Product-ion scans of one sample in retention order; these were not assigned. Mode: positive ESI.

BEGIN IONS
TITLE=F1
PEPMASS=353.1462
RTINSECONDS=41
188.067 100
120.081 20
110.069 13
181.095 12
164.110 11
130.086 9
148.062 9
93.057 8
121.082 8
241.144 8
END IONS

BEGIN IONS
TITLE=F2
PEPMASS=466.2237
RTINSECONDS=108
188.069 100
146.059 60
205.095 47
159.090 34
189.073 31
147.065 24
239.099 21
203.085 17
376.248 15
110.077 15
END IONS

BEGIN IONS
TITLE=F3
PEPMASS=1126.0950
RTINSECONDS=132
205.095 100
188.070 97
922.001 53
206.099 36
189.084 18
207.102 16
279.136 15
459.192 14
466.234 13
397.236 13
END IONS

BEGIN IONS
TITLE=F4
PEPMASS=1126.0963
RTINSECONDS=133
205.097 100
188.071 68
922.008 33
227.082 16
206.100 14
189.069 13
793.782 11
656.653 11
845.359 11
923.005 10
END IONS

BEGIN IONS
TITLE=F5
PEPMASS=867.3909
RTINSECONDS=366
453.169 100
454.170 34
437.193 23
455.167 10
438.196 6
453.271 3
439.205 3
456.174 2
END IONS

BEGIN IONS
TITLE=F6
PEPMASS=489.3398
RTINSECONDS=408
489.335 100
97.970 16
458.115 13
189.080 12
462.148 12
97.100 12
167.083 12
184.975 10
299.870 10
136.075 10
END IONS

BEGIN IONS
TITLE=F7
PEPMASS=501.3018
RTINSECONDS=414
501.302 100
408.185 17
407.182 15
135.089 12
259.074 11
134.070 11
273.975 11
460.248 11
242.109 11
245.034 10
END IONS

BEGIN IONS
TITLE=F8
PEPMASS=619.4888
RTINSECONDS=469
321.238 100
322.241 18
323.244 9
210.054 6
233.957 6
521.869 6
204.121 6
451.235 6
321.297 5
369.049 5
END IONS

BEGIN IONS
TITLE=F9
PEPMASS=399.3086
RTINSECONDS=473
399.310 100
227.132 18
339.119 14
283.102 11
354.201 11
140.998 10
144.179 10
295.190 10
200.859 10
248.093 9
END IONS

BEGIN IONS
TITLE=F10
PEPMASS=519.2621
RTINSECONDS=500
519.262 100
364.170 27
307.110 16
363.169 16
365.176 14
166.993 13
123.114 12
439.381 12
215.103 11
252.056 11
END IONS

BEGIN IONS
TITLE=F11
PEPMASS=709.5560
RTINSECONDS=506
379.282 100
353.269 93
354.270 34
378.293 26
378.327 26
380.284 25
381.291 16
413.274 16
115.037 14
570.898 13
END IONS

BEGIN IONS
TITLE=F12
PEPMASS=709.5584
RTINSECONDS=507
353.264 100
379.282 69
380.288 18
354.270 15
355.264 14
378.337 13
381.306 13
378.296 13
377.166 11
186.015 11
END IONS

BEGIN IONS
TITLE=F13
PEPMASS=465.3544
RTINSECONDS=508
465.353 100
353.229 9
311.292 9
109.010 7
85.069 5
327.182 5
175.033 5
368.346 5
406.685 5
253.053 5
END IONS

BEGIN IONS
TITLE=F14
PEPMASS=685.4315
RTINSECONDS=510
353.264 100
685.435 81
354.267 39
242.280 14
333.080 13
665.471 12
62.928 12
177.008 12
133.086 12
424.122 11
END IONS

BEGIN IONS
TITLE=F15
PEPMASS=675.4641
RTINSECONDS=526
675.462 100
350.209 17
270.767 10
388.888 10
95.083 9
351.218 9
193.161 9
242.276 9
534.492 9
350.261 9
END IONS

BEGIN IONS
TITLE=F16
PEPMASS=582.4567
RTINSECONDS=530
283.264 100
284.266 26
579.395 14
337.157 13
82.074 13
182.940 12
209.116 12
244.202 12
525.432 12
162.052 11
END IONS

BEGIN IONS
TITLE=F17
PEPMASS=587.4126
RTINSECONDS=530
587.414 100
436.327 8
359.300 7
181.140 7
575.362 6
398.985 6
331.001 6
331.165 6
212.070 6
274.987 6
END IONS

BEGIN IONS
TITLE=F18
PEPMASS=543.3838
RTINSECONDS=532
543.386 100
311.296 12
283.258 10
541.546 7
87.046 7
279.336 7
357.204 7
540.557 7
337.109 6
525.354 6
END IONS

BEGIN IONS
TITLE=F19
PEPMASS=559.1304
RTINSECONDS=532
559.132 100
286.999 20
283.266 19
438.310 19
557.370 18
165.172 15
557.305 14
390.372 14
323.296 14
411.143 13
END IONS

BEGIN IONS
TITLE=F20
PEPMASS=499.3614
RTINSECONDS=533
499.363 100
269.963 5
355.204 5
441.149 5
281.329 4
431.441 4
209.087 4
283.259 4
481.335 4
135.010 4
END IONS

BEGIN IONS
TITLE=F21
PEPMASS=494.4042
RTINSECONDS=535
283.263 100
491.336 19
324.180 17
283.066 15
75.096 14
283.304 13
492.380 13
101.058 12
350.176 12
259.968 11
END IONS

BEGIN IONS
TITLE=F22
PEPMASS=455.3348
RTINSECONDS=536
455.333 100
126.054 5
333.698 5
389.254 5
300.163 4
419.331 4
435.203 4
171.100 4
391.217 4
109.102 4
END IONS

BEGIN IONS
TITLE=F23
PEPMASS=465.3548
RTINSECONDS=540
465.357 100
97.102 26
353.231 25
95.087 18
187.058 14
413.894 14
313.274 12
348.256 11
354.220 11
239.158 11
END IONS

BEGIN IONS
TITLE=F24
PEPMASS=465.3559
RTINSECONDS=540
465.356 100
353.224 14
463.270 6
85.098 6
425.295 6
209.125 5
402.332 5
254.748 5
321.198 4
275.086 4
END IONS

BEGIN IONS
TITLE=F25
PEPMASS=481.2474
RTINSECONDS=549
481.249 100
461.282 15
425.176 13
256.279 9
426.200 9
233.161 8
188.103 8
393.706 8
326.115 8
279.150 8
END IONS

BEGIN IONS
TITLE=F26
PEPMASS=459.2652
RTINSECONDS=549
291.078 100
347.139 65
292.081 42
403.203 28
404.268 14
404.200 14
229.256 13
108.045 12
348.147 12
419.241 12
END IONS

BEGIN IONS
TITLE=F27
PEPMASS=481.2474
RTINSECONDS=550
481.248 100
425.186 26
102.089 12
226.743 11
235.047 10
240.195 10
428.893 9
479.262 9
349.153 9
276.086 9
END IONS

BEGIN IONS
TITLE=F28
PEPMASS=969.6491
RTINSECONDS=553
969.644 100
342.327 26
606.561 17
339.289 15
660.393 15
376.194 14
340.305 13
560.172 13
685.438 13
765.855 13
END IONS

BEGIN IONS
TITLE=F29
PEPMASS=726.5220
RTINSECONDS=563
685.435 100
686.435 76
687.444 20
186.122 16
175.133 11
117.091 10
215.146 10
325.274 9
724.514 8
233.175 7
END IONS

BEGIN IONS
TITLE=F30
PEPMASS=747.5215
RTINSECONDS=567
747.520 100
577.516 27
685.431 24
603.539 22
325.269 17
273.197 17
117.095 16
604.542 16
351.013 14
151.145 14
END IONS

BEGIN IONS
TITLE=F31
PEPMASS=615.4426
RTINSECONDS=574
615.444 100
312.292 5
112.086 4
313.344 4
241.179 3
284.824 3
593.087 3
593.973 3
612.410 3
447.430 3
END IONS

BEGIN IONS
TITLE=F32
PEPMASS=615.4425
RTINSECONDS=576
615.442 100
355.316 5
101.071 5
95.085 5
342.120 5
247.164 4
351.158 4
312.296 4
462.281 4
552.767 4
END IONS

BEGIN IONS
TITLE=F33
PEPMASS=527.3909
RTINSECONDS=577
527.391 100
255.993 3
443.892 3
343.180 3
99.041 3
245.950 2
485.443 2
509.455 2
191.177 2
507.411 2
END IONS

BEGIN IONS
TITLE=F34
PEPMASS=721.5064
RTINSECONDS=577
685.433 100
577.523 28
663.451 25
607.392 23
578.520 14
608.389 12
72.106 12
206.039 12
495.283 11
686.432 11
END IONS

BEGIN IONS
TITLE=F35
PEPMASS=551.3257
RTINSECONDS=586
551.326 100
163.147 6
52.019 6
320.881 5
475.756 5
530.501 5
436.390 5
179.110 5
530.332 5
420.854 5
END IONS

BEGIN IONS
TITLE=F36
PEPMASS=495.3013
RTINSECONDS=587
495.297 100
87.044 17
228.958 16
190.041 16
453.362 15
455.871 15
123.892 14
261.788 14
362.203 14
141.069 14
END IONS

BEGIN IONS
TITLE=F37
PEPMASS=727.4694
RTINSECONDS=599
685.431 100
686.440 96
727.472 58
200.119 26
325.274 19
724.516 19
121.106 18
429.037 18
87.045 17
711.415 17
END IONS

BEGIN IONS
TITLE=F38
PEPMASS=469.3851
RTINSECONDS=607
469.386 100
190.908 16
126.137 15
138.131 14
327.287 14
407.998 14
449.422 12
467.369 12
265.103 12
371.233 11
END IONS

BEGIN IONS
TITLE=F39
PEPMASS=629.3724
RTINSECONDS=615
629.373 100
162.903 7
176.063 7
434.361 7
315.275 7
404.803 7
277.144 7
209.064 7
627.566 7
162.052 6
END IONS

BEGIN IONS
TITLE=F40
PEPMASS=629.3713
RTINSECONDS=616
629.373 100
93.072 9
487.232 9
375.157 8
501.344 8
411.328 8
259.103 8
322.235 7
282.080 7
520.240 7
END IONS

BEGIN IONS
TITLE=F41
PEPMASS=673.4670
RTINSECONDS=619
670.455 100
206.138 80
671.452 75
157.123 72
629.365 71
164.001 65
273.203 61
673.472 59
215.163 57
620.716 55
END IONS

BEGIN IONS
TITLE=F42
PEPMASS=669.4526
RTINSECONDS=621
669.452 100
469.272 27
470.282 19
497.302 17
623.468 15
629.378 15
666.436 15
206.134 14
80.952 14
427.225 14
END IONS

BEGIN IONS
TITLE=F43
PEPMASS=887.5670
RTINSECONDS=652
887.567 100
216.107 17
199.091 16
685.021 14
218.912 14
286.243 14
261.164 13
806.964 13
882.571 13
745.938 12
END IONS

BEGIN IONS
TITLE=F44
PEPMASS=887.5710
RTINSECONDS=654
887.571 100
218.930 15
285.243 14
176.068 12
633.528 11
174.051 10
206.887 10
444.830 10
631.318 9
719.987 9
END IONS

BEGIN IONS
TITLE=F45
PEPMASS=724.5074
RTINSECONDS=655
661.440 100
679.444 79
605.376 65
662.442 53
553.390 49
680.454 40
87.045 35
549.305 33
685.437 32
313.178 28
END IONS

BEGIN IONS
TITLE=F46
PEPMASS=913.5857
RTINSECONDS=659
913.578 100
553.386 20
371.117 17
316.717 15
220.070 15
366.190 15
99.083 14
313.192 14
911.799 13
317.063 13
END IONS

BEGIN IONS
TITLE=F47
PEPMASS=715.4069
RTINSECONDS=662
670.403 100
669.404 71
658.973 16
311.219 15
632.999 15
497.284 14
338.227 14
669.492 14
131.033 13
316.024 13
END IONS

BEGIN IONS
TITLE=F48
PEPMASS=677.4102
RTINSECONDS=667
677.409 100
317.103 34
675.446 21
563.475 20
551.347 19
176.068 18
226.950 17
135.001 16
216.920 16
253.888 15
END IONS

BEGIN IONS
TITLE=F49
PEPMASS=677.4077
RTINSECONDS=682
677.405 100
495.273 15
493.240 15
268.919 14
388.296 14
135.006 12
482.548 12
216.943 12
240.975 11
534.528 11
END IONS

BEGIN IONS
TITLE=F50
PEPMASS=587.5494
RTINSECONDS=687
587.550 100
216.922 11
177.067 10
459.325 9
176.071 6
285.775 6
342.964 6
324.896 6
474.310 6
162.997 6
END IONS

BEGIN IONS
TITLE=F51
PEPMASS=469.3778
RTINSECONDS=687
287.174 100
135.002 63
216.938 59
175.026 55
374.970 55
162.060 54
230.248 51
212.974 50
333.012 49
241.179 47
END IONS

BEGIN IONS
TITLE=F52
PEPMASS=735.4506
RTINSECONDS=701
735.460 100
270.980 32
509.368 31
260.953 30
216.926 25
268.958 24
498.841 22
226.953 21
607.396 20
105.053 19
END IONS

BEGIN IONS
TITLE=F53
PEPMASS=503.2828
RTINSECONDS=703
503.281 100
457.274 24
175.033 20
252.874 18
184.890 18
132.982 17
458.322 16
188.029 15
458.271 14
161.038 12
END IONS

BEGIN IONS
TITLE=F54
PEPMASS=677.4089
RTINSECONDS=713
677.414 100
551.321 27
530.358 24
200.951 19
353.177 16
328.345 16
371.191 15
524.574 15
609.446 14
135.006 14
END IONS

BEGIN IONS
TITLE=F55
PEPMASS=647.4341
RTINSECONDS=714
608.422 100
647.443 48
609.418 46
609.671 20
216.921 20
591.389 18
161.134 15
175.955 15
433.322 15
181.946 13
END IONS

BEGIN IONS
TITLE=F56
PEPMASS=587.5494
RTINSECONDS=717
587.549 100
474.316 42
475.314 32
90.977 28
362.191 18
476.316 18
134.997 17
368.210 16
175.025 16
450.763 15
END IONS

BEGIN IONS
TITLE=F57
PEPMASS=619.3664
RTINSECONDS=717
619.368 100
616.582 23
98.879 18
89.059 16
246.031 16
250.936 16
364.136 15
141.123 15
297.250 15
419.261 15
END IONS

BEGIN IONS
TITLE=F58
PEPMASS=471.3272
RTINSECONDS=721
471.329 100
469.379 21
355.001 14
373.196 13
63.934 12
106.967 11
359.216 10
289.178 10
209.107 9
132.093 9
END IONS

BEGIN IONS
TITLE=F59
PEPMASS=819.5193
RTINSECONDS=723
751.527 100
752.523 28
753.556 24
612.407 20
157.122 18
222.112 17
775.494 16
206.150 14
209.124 14
310.160 14
END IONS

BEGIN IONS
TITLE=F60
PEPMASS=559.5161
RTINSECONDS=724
559.512 100
515.320 16
557.435 15
226.951 15
176.067 12
421.233 11
175.034 11
135.001 10
158.961 10
514.340 10
END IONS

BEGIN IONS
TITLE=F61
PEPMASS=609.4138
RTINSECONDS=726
609.416 100
135.002 19
310.317 13
87.046 13
299.318 13
595.234 13
305.834 12
282.304 12
158.964 11
335.993 11
END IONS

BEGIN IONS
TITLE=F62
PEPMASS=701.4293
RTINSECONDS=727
701.430 100
698.959 29
177.114 19
226.953 17
203.176 17
123.117 17
699.514 16
631.480 16
382.085 15
111.116 15
END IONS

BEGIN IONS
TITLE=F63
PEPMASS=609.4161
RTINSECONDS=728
609.416 100
479.271 11
200.950 10
327.350 9
107.966 8
441.223 7
265.971 7
150.994 7
247.030 6
270.977 6
END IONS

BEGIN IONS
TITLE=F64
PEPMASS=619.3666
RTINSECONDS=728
619.369 100
617.405 21
616.571 19
87.048 17
158.965 16
164.106 15
117.087 15
218.081 14
617.574 14
403.381 14
END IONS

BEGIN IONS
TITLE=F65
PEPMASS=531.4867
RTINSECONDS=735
531.487 100
135.002 23
529.484 22
177.062 17
183.077 16
204.019 16
162.009 15
190.922 14
418.224 14
109.081 14
END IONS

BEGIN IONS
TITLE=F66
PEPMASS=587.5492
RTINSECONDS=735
587.547 100
176.064 15
235.123 13
175.968 13
324.896 12
158.966 12
457.516 12
380.266 12
161.016 11
554.340 11
END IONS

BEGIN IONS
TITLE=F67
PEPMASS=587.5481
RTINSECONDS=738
587.549 100
256.909 22
226.953 21
218.072 18
137.132 17
362.146 16
90.978 16
281.846 16
283.270 15
442.239 15
END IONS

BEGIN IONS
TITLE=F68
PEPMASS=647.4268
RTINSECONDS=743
647.426 100
645.525 20
312.050 18
510.986 17
515.325 17
200.112 17
181.089 16
161.026 14
186.120 14
283.966 14
END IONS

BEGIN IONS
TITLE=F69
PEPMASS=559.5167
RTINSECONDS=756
559.515 100
515.316 12
128.956 10
162.059 9
326.078 9
120.979 9
233.911 9
442.966 9
226.943 9
175.033 9
END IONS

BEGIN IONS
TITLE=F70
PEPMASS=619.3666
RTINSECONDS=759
619.366 100
158.963 27
176.069 18
242.941 17
391.963 17
315.021 17
312.039 16
289.994 15
335.078 14
134.998 14
END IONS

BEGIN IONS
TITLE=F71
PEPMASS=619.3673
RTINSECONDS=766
619.366 100
143.021 19
617.580 19
616.587 18
103.875 18
312.300 16
415.059 15
317.153 13
457.286 13
537.438 13
END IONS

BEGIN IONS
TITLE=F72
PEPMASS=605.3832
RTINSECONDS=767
537.392 100
538.398 51
603.405 50
537.449 21
539.401 17
538.462 15
283.316 15
133.102 14
491.555 14
522.914 13
END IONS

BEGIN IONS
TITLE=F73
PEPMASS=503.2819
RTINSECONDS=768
503.281 100
457.278 35
183.060 13
400.276 12
353.236 11
501.424 11
283.162 11
411.272 11
458.277 11
501.347 11
END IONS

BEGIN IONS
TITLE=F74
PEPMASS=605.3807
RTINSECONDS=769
537.389 100
603.402 47
538.401 40
538.465 12
379.726 10
116.069 10
143.011 9
404.711 8
603.516 8
456.197 8
END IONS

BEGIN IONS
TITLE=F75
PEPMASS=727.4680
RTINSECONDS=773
685.434 100
686.433 24
687.438 17
727.475 16
164.013 13
157.117 12
235.161 12
87.044 11
685.520 11
399.242 11
END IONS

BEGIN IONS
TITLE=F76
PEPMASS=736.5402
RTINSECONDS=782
607.388 100
663.460 95
608.387 63
87.048 62
724.969 54
198.971 53
663.549 49
256.907 48
470.343 48
232.173 47
END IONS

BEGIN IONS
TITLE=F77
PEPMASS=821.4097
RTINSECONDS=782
685.436 100
686.438 50
687.443 22
685.549 7
163.104 6
156.100 6
158.190 5
683.442 5
158.972 5
161.069 5
END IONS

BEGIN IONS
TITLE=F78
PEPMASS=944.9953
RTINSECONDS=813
945.001 100
913.723 81
902.354 66
762.695 65
786.195 53
766.384 50
60.904 47
159.084 46
543.288 44
299.021 43
END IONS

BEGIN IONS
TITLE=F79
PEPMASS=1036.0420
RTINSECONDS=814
943.996 100
234.931 15
811.229 14
891.685 14
895.399 14
856.720 13
804.364 13
440.949 13
944.990 13
115.034 12
END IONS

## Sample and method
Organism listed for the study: Homo sapiens
Mass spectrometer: maXis
Preparation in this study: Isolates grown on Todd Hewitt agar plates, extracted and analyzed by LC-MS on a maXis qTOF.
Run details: material: clinical isolate from cystic fibrosis patient; medium: Todd Hewitt agar
Dataset: CF Strains Todd Hewitt Agar
